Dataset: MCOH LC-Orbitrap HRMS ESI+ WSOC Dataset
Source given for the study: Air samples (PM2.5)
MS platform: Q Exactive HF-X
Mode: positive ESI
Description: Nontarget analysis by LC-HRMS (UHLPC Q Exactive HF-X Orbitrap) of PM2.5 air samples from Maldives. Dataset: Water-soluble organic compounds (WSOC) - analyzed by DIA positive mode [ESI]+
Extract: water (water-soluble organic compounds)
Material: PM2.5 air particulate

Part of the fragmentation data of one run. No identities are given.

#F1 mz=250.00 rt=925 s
53.039=458
55.055=530
57.070=309
65.039=426
67.054=481
69.070=436
77.041=566
79.059=683
81.077=791
83.093=302
91.059=1000
93.074=453
95.053=526
95.090=773
105.035=883
105.046=378
105.071=419
107.087=455
109.101=539
115.054=490
119.086=472
121.101=587
128.062=344
133.101=397
159.117=329
161.132=374
165.070=521
197.096=834

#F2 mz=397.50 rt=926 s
53.039=31
55.055=96
57.070=38
59.061=1000
67.054=99
69.070=65
79.059=106
81.077=95
83.093=32
91.059=150
93.074=60
95.053=44
95.090=76
97.068=28
98.988=32
101.062=54
105.071=104
107.087=48
109.101=56
114.091=41
115.054=31
117.070=30
119.086=77
121.101=43
123.117=31
128.062=31
133.101=30
135.117=28

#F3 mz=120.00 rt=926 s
50.016=74
51.023=76
53.003=53
53.039=107
55.055=278
58.029=82
58.065=248
59.049=218
59.073=174
60.045=92
62.929=60
62.963=72
65.039=178
67.054=230
69.034=73
69.070=91
79.059=255
81.077=166
91.059=381
93.074=98
95.054=122
95.090=63
98.988=1000
100.079=173
103.057=55
105.046=92
105.071=159
118.086=144

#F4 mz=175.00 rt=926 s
51.023=366
53.039=375
55.055=731
57.070=513
62.929=409
63.023=278
65.039=713
67.054=483
69.070=484
79.059=541
81.077=738
83.093=651
91.059=1000
93.074=640
95.053=600
95.090=694
105.035=274
105.046=280
105.071=866
107.087=580
109.101=323
115.054=560
119.086=581
121.101=362
128.062=334
131.086=325
133.101=461
138.993=416

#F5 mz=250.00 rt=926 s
53.039=462
55.055=539
57.070=291
65.039=421
67.054=497
69.070=395
77.041=517
79.059=627
81.077=768
91.059=1000
93.074=444
95.053=490
95.090=704
105.035=678
105.046=299
105.071=402
107.087=443
109.101=468
115.054=482
119.086=433
121.101=497
128.062=352
133.101=431
159.117=309
161.133=297
165.070=401
179.107=415
197.096=625

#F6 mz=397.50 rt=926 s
53.039=33
55.055=95
57.070=40
59.061=1000
67.054=98
69.070=65
71.049=28
79.059=106
81.077=96
83.093=31
91.059=150
93.074=60
95.053=41
95.090=73
98.988=33
101.062=63
105.071=110
107.087=46
109.101=52
114.091=37
115.054=33
117.070=31
119.086=63
121.101=44
123.117=29
128.062=32
133.101=28
159.117=34

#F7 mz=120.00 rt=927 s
50.016=82
51.023=74
53.003=66
53.039=103
55.055=283
58.029=69
58.065=266
59.049=202
59.073=202
60.045=94
62.929=90
62.963=69
65.039=184
67.054=217
69.034=71
69.070=95
79.059=234
81.077=158
91.059=370
93.074=91
95.054=124
95.090=68
98.988=1000
100.079=143
103.057=51
105.046=80
105.071=150
118.086=149

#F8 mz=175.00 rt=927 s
51.023=320
53.039=334
55.055=642
57.070=497
62.929=346
65.039=640
67.054=495
69.070=452
77.041=256
79.059=521
81.077=661
83.093=569
91.059=1000
93.074=621
95.053=599
95.090=681
105.035=284
105.046=255
105.071=910
107.087=547
109.101=345
115.054=522
119.086=617
121.101=317
128.062=355
131.086=300
133.101=515
138.993=328

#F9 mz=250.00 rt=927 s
53.039=401
55.055=535
57.070=317
65.039=403
67.054=488
69.070=372
77.041=468
79.059=617
81.077=775
83.093=274
91.059=1000
93.074=432
95.053=474
95.090=667
105.035=510
105.046=315
105.071=408
107.087=420
109.101=452
115.054=438
119.086=431
121.101=428
128.062=347
133.101=451
159.117=314
165.070=331
179.107=536
197.096=517

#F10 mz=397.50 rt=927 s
53.039=33
55.055=100
57.070=41
59.061=1000
65.039=31
67.054=105
69.070=69
79.059=123
81.077=106
91.059=163
93.074=68
95.054=48
95.090=81
98.988=33
101.062=73
105.071=141
107.087=46
109.101=58
114.091=42
115.054=40
117.070=34
119.086=67
121.101=48
123.117=32
128.062=40
129.070=38
133.101=32
159.117=46

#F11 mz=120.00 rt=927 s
50.015=83
51.023=77
53.003=57
53.039=107
55.055=246
58.029=71
58.065=229
59.049=213
59.073=163
60.045=95
62.929=70
62.963=72
65.039=168
67.054=232
69.034=65
69.070=84
79.059=216
81.077=161
91.059=376
93.074=88
95.053=127
95.090=56
98.988=1000
100.079=150
105.046=92
105.071=153
115.054=56
118.086=139

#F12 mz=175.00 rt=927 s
51.023=368
53.039=341
55.055=655
57.070=543
62.929=291
63.023=257
65.039=657
67.054=510
69.070=458
79.059=511
81.077=683
83.093=555
91.059=941
93.074=620
95.053=610
95.090=701
105.046=301
105.071=1000
107.087=535
109.101=355
115.054=535
119.086=622
121.101=340
128.062=314
131.086=297
133.101=509
138.993=373
145.101=274
